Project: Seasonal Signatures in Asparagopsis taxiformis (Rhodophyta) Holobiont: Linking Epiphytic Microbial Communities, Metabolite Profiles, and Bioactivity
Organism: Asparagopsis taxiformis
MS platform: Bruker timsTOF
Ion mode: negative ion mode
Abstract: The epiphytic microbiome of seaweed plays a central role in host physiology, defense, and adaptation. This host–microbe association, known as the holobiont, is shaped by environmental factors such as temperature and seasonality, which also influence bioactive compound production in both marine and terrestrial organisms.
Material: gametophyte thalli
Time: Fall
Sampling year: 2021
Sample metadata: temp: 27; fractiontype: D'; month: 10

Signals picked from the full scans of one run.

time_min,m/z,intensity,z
5.85,311.1859,4.0e3,-
5.85,624.6977,3.9e3,-
5.85,408.8059,3.5e3,-
5.85,928.3404,3.0e3,-
5.85,652.5965,2.8e3,-
5.85,936.3326,2.4e3,-
5.85,682.5050,2.3e3,-
5.85,618.5737,2.2e3,-
5.85,424.6723,2.0e3,-
5.85,616.5746,2.0e3,-
5.85,662.4961,1.8e3,-
5.85,680.5054,1.5e3,-
5.85,621.6532,1.5e3,-
5.85,384.7402,1.5e3,-
5.87,622.6503,5.9e3,-
5.87,623.6514,4.3e3,-
5.87,666.4937,3.5e3,-
5.87,664.4962,3.5e3,-
5.87,406.8074,3.0e3,-
5.87,470.6554,2.8e3,-
5.87,642.7099,2.7e3,-
5.87,616.6739,2.7e3,-
5.87,684.5023,2.3e3,-
5.87,580.6753,2.3e3,-
5.87,640.7116,2.2e3,-
5.87,312.8899,2.1e3,-
5.87,494.6417,1.9e3,-
5.87,614.6792,1.7e3,-
5.87,618.6750,1.6e3,-
5.87,288.7377,1.5e3,-
5.87,262.8211,1.4e3,-
5.87,210.8871,1.2e3,-
5.87,670.9361,1.1e3,-
5.89,570.6724,4.0e3,-
5.89,650.6361,1.9e3,-
5.89,312.8221,1.8e3,-
5.89,608.6344,1.6e3,-
5.89,606.6377,1.6e3,-
5.89,660.5986,1.3e3,-
5.91,568.6742,4.2e3,-
5.91,514.6979,3.3e3,-
5.91,696.5173,3.0e3,-
5.91,516.6954,2.3e3,-
5.91,638.5802,2.2e3,-
5.91,692.5905,2.1e3,-
5.91,700.5822,2.0e3,-
5.91,698.5165,2.0e3,-
5.91,664.5962,2.0e3,-
5.91,640.5854,1.4e3,-
5.93,276.9365,5.8e3,-
5.93,285.2068,2.8e3,-
5.93,310.8380,2.2e3,-
5.93,546.6515,2.2e3,-
5.93,636.5831,2.2e3,-
5.93,171.1025,1.9e3,-
5.93,666.5935,1.9e3,-
5.93,662.5981,1.7e3,-
5.95,516.6431,4.6e3,-
5.95,544.6542,4.3e3,-
5.95,420.6591,4.0e3,-
5.95,418.8240,3.2e3,-
5.95,502.7449,2.9e3,-
5.95,340.8488,2.2e3,-
5.95,618.5896,2.1e3,-
5.97,514.6459,5.0e3,-
5.97,496.7512,3.1e3,-
5.97,452.7292,3.0e3,-
5.97,512.6479,2.0e3,-
5.97,420.8215,1.8e3,-
5.99,167.1076,4.8e3,-
5.99,550.6800,4.8e3,-
5.99,470.7544,4.5e3,-
5.99,290.7662,4.3e3,-
5.99,556.6736,2.7e3,-
5.99,370.7730,2.5e3,-
5.99,372.7712,2.2e3,-
5.99,720.6421,1.9e3,-
5.99,303.8438,1.7e3,-
5.99,548.6832,1.7e3,-
6.02,512.6834,5.4e3,-
6.02,554.6752,4.6e3,-
6.02,672.6325,4.3e3,-
6.02,682.6219,4.0e3,-
6.02,345.2465,3.7e3,-
6.02,390.8453,1.7e3,-
6.02,351.2170,1.5e3,-
6.02,722.6402,1.4e3,-
6.02,394.8419,1.3e3,-
6.05,642.6068,5.1e3,-
6.05,708.6022,5.0e3,-
6.05,706.6046,4.4e3,-
6.05,510.6847,3.6e3,-
6.05,514.6822,3.6e3,-
6.05,640.6095,3.2e3,-
6.05,604.6071,3.1e3,-
6.05,606.6071,3.0e3,-
6.05,704.6060,2.3e3,-
6.05,638.6095,2.0e3,-
6.05,620.5884,1.7e3,-
6.05,352.8484,1.6e3,-
